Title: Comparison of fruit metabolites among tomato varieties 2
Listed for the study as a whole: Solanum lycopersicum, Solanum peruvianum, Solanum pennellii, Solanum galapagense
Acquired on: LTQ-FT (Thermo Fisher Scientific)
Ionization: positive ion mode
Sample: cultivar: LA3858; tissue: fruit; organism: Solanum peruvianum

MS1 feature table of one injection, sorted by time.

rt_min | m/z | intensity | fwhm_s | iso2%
42.20 | 1140.619 | 9.6e3 | 8 | -
42.20 | 810.936 | 8.8e3 | 8 | -
42.26 | 919.497 | 3.4e4 | 12 | -
42.26 | 759.589 | 1.3e4 | 23 | -
42.28 | 311.222 | 6.8e4 | 8 | -
42.28 | 328.248 | 2.2e4 | 10 | -
42.31 | 239.212 | 7.1e3 | 8 | -
42.31 | 236.178 | 6.1e3 | 17 | -
42.34 | 266.233 | 3.0e4 | 36 | -
42.34 | 551.426 | 1.6e4 | 48 | -
42.42 | 379.039 | 8.1e4 | 20 | -
42.42 | 1101.658 | 8.3e3 | 12 | -
42.45 | 239.212 | 1.1e4 | 14 | -
42.45 | 143.118 | 7.8e3 | 32 | -
42.48 | 142.097 | 1.3e4 | 24 | -
42.48 | 345.282 | 1.1e4 | 29 | -
42.48 | 1367.845 | 8.3e3 | 12 | -
42.48 | 235.175 | 6.2e3 | 27 | -
42.51 | 236.184 | 7.7e4 | 7 | -
42.51 | 249.206 | 2.5e4 | 20 | -
42.54 | 780.557 | 1.1e4 | 32 | -
42.54 | 380.042 | 6.9e3 | 24 | -
42.62 | 377.042 | 7.6e4 | 15 | -
42.62 | 811.402 | 8.8e3 | 29 | -
42.62 | 540.623 | 6.2e3 | 15 | -
42.65 | 249.206 | 2.5e4 | 16 | -
42.65 | 1253.535 | 1.0e4 | 50 | -
42.65 | 745.502 | 9.8e3 | 53 | -
42.65 | 760.560 | 8.9e3 | 55 | -
42.68 | 756.538 | 2.2e4 | 52 | -
42.68 | 506.325 | 1.5e4 | 13 | -
42.71 | 309.998 | 1.8e4 | 15 | -
42.71 | 759.590 | 1.5e4 | 38 | -
42.71 | 810.937 | 8.2e3 | 23 | -
42.71 | 770.572 | 6.9e3 | 20 | -
42.71 | 1102.663 | 6.8e3 | 21 | -
42.73 | 1139.615 | 7.1e3 | 18 | -
42.76 | 610.296 | 7.4e3 | 15 | -
42.84 | 758.507 | 7.3e3 | 62 | -
42.84 | 143.118 | 7.2e3 | 23 | -
42.87 | 695.467 | 1.3e4 | 90 | -
42.87 | 611.276 | 7.3e3 | 40 | -
42.89 | 382.030 | 1.7e4 | 51 | -
42.89 | 239.212 | 1.0e4 | 19 | -
42.89 | 380.042 | 6.6e3 | 23 | -
42.92 | 249.206 | 2.7e4 | 76 | -
42.92 | 266.233 | 2.0e4 | 19 | -
42.94 | 496.333 | 5.8e4 | 17 | -
42.94 | 468.310 | 3.5e4 | 14 | -
42.97 | 1104.617 | 2.1e4 | 17 | -
42.97 | 496.353 | 9.5e3 | 17 | -
42.97 | 783.574 | 8.3e3 | 11 | -
42.97 | 759.607 | 4.6e3 | 11 | -
43.02 | 394.321 | 1.0e4 | 9 | -
43.02 | 811.385 | 5.9e3 | 9 | -
43.02 | 376.050 | 5.1e3 | 17 | -
43.05 | 142.098 | 8.6e3 | 13 | -
43.05 | 610.215 | 4.3e3 | 13 | -
43.10 | 609.292 | 3.1e4 | 22 | -
43.10 | 757.542 | 1.3e4 | 13 | -
43.10 | 810.380 | 1.3e4 | 38 | -
43.10 | 818.415 | 1.2e4 | 38 | -
43.10 | 726.361 | 9.5e3 | 13 | -
43.13 | 295.227 | 6.2e4 | 6 | -
43.13 | 309.998 | 2.1e4 | 42 | -
43.13 | 382.030 | 1.7e4 | 24 | -
43.15 | 381.036 | 2.5e4 | 33 | -
43.15 | 541.616 | 1.1e4 | 35 | -
43.15 | 540.621 | 8.5e3 | 14 | -
43.18 | 377.042 | 8.4e4 | 53 | -
43.18 | 468.420 | 2.7e4 | 19 | -
43.20 | 316.285 | 2.6e4 | 13 | -
43.20 | 296.230 | 1.3e4 | 6 | -
43.20 | 756.523 | 1.1e4 | 18 | -
43.20 | 610.296 | 8.9e3 | 30 | -
43.20 | 1139.614 | 7.8e3 | 33 | -
43.26 | 522.356 | 4.8e4 | 16 | -
43.26 | 308.001 | 2.4e4 | 79 | -
43.26 | 541.274 | 8.5e3 | 41 | -
43.29 | 716.569 | 1.9e4 | 46 | -
43.29 | 299.258 | 1.6e4 | 8 | -
43.29 | 522.348 | 8.6e3 | 12 | -
43.31 | 1101.659 | 1.1e4 | 10 | -
43.31 | 376.023 | 7.0e3 | 13 | -
43.34 | 266.233 | 2.4e4 | 15 | -
43.34 | 235.175 | 4.4e3 | 10 | -
43.37 | 730.541 | 3.4e4 | 168 | -
43.37 | 143.118 | 7.8e3 | 17 | -
43.40 | 540.947 | 9.4e4 | 259 | -
43.40 | 540.938 | 1.3e4 | 68 | -
43.40 | 609.309 | 5.9e3 | 12 | -
43.46 | 345.282 | 9.4e3 | 30 | -
43.46 | 610.214 | 7.3e3 | 17 | -
43.48 | 1366.845 | 1.2e4 | 31 | -
43.48 | 818.914 | 1.0e4 | 33 | -
43.54 | 339.253 | 3.4e4 | 15 | -
43.54 | 697.483 | 2.4e4 | 206 | -
43.54 | 378.020 | 4.8e3 | 20 | -
43.57 | 379.039 | 7.6e4 | 20 | -
43.57 | 266.233 | 2.2e4 | 28 | -
